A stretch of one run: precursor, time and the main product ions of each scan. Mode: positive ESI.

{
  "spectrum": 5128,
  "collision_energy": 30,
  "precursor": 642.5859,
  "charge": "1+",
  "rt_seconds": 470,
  "ions": {"79.701": 0.18,"131.447": 0.18,"134.062": 0.20,"197.399": 1.00,"225.846": 0.19,"304.186": 0.42}
}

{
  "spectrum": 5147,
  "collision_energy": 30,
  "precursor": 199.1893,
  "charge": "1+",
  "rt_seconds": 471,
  "ions": {"74.097": 0.01,"100.076": 0.01,"199.189": 1.00}
}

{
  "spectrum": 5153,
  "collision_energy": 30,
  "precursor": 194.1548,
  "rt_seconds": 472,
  "ions": {"98.060": 0.01,"135.045": 0.03,"194.155": 1.00}
}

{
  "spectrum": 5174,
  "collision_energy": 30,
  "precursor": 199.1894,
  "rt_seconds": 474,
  "ions": {"74.097": 0.01,"83.086": 0.01,"199.189": 1.00}
}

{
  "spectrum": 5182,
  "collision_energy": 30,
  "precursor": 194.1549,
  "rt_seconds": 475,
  "ions": {"98.060": 0.01,"135.044": 0.03,"194.155": 1.00}
}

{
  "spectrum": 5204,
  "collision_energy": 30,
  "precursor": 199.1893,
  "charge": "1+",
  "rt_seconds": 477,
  "ions": {"74.097": 0.01,"111.117": 0.01,"199.189": 1.00}
}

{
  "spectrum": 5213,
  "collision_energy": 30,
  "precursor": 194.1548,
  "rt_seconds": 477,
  "ions": {"98.060": 0.01,"135.044": 0.04,"194.155": 1.00}
}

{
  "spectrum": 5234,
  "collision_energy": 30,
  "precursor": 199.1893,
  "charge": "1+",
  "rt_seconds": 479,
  "ions": {"74.097": 0.01,"83.086": 0.01,"100.076": 0.01,"199.189": 1.00}
}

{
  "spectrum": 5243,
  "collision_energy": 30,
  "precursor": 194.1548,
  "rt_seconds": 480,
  "ions": {"98.060": 0.01,"135.044": 0.03,"194.155": 1.00}
}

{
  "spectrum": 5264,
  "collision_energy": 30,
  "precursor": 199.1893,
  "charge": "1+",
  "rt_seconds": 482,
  "ions": {"74.097": 0.01,"83.086": 0.01,"100.076": 0.01,"199.189": 1.00}
}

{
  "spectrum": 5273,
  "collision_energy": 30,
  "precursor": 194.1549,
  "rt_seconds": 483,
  "ions": {"98.060": 0.01,"135.044": 0.03,"194.155": 1.00}
}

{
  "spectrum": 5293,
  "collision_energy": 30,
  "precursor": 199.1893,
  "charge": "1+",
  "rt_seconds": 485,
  "ions": {"74.097": 0.01,"83.086": 0.01,"199.189": 1.00}
}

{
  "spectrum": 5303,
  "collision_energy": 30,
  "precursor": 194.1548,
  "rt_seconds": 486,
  "ions": {"98.060": 0.01,"135.045": 0.03,"194.155": 1.00}
}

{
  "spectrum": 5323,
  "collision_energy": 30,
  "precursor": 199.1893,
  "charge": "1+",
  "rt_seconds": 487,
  "ions": {"74.097": 0.01,"100.076": 0.01,"199.189": 1.00}
}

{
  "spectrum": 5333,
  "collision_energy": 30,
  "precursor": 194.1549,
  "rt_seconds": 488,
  "ions": {"98.060": 0.01,"135.045": 0.04,"194.155": 1.00}
}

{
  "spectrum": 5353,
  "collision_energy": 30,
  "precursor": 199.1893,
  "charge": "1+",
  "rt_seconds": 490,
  "ions": {"74.097": 0.01,"199.189": 1.00}
}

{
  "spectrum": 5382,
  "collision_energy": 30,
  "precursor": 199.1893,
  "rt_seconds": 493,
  "ions": {"74.097": 0.01,"83.086": 0.01,"199.189": 1.00}
}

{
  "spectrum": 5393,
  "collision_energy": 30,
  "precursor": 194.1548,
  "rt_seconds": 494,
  "ions": {"98.060": 0.01,"135.045": 0.03,"194.155": 1.00}
}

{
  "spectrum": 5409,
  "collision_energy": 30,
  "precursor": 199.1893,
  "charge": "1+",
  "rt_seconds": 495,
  "ions": {"74.097": 0.01,"199.189": 1.00}
}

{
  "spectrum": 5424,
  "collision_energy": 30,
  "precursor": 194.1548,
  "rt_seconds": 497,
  "ions": {"98.060": 0.01,"135.045": 0.04,"194.155": 1.00}
}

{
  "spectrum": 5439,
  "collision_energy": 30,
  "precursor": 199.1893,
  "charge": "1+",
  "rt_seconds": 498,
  "ions": {"74.097": 0.01,"83.086": 0.01,"100.076": 0.01,"199.189": 1.00}
}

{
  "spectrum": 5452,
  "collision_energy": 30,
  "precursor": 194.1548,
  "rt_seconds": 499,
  "ions": {"98.060": 0.01,"135.044": 0.03,"194.155": 1.00}
}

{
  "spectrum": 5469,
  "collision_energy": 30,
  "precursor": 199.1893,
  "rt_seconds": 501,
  "ions": {"74.097": 0.01,"83.086": 0.01,"100.076": 0.01,"199.189": 1.00}
}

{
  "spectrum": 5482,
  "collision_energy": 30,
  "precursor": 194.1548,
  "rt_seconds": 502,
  "ions": {"98.060": 0.01,"135.045": 0.03,"194.155": 1.00}
}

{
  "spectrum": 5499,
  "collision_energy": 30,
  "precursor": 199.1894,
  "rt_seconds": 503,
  "ions": {"74.097": 0.01,"83.086": 0.01,"199.189": 1.00}
}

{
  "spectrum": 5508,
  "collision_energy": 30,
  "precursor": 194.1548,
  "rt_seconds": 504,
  "ions": {"98.060": 0.01,"135.044": 0.03,"194.155": 1.00}
}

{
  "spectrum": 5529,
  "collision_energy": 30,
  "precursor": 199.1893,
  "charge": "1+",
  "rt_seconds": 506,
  "ions": {"74.096": 0.01,"83.086": 0.01,"100.076": 0.01,"199.189": 1.00}
}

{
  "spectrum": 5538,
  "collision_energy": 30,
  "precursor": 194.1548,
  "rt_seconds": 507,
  "ions": {"98.060": 0.01,"135.045": 0.03,"194.155": 1.00}
}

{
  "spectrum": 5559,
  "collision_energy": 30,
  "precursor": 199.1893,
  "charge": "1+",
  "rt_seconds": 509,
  "ions": {"74.097": 0.01,"83.086": 0.01,"199.189": 1.00}
}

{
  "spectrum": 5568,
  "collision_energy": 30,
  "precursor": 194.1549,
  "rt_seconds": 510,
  "ions": {"98.060": 0.01,"135.044": 0.03,"194.155": 1.00}
}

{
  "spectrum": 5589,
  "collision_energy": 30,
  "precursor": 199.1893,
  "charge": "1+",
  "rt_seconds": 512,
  "ions": {"74.097": 0.01,"83.086": 0.01,"199.189": 1.00}
}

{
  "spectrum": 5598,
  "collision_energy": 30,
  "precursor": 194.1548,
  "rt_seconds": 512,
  "ions": {"98.060": 0.01,"135.045": 0.03,"194.155": 1.00}
}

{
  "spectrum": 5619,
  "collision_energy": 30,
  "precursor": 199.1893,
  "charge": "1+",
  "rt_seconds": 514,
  "ions": {"74.097": 0.01,"83.086": 0.01,"199.189": 1.00}
}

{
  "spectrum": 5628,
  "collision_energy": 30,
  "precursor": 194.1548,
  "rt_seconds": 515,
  "ions": {"98.060": 0.01,"135.045": 0.03,"194.155": 1.00}
}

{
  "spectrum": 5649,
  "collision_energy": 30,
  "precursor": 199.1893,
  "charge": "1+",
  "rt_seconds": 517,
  "ions": {"74.097": 0.01,"83.086": 0.01,"111.117": 0.01,"199.189": 1.00}
}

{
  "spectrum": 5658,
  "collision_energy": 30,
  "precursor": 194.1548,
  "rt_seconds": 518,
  "ions": {"98.060": 0.01,"135.045": 0.03,"194.155": 1.00}
}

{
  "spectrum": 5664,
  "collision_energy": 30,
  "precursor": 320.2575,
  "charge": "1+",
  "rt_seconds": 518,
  "ions": {"100.919": 0.02,"103.999": 0.02,"195.973": 0.02,"196.242": 0.02,"203.025": 0.02,"320.257": 1.00}
}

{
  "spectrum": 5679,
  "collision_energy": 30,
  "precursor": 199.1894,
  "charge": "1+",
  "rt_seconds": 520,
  "ions": {"74.097": 0.01,"83.086": 0.01,"98.105": 0.01,"100.076": 0.01,"199.189": 1.00}
}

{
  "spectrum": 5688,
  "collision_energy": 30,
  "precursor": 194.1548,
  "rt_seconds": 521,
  "ions": {"98.061": 0.01,"135.045": 0.03,"194.155": 1.00}
}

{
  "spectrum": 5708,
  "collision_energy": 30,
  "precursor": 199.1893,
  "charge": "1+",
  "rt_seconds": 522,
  "ions": {"74.097": 0.01,"199.189": 1.00}
}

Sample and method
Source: Homo sapiens
Mass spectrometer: Thermo Q Exactive Plus Orbitrap
Study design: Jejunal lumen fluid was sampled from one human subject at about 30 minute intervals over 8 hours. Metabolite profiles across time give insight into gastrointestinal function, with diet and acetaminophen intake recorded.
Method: CSH, positive mode
Material: jejunum lumen supernatant
Time: time point 19
Run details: factor: Time point 19
Study: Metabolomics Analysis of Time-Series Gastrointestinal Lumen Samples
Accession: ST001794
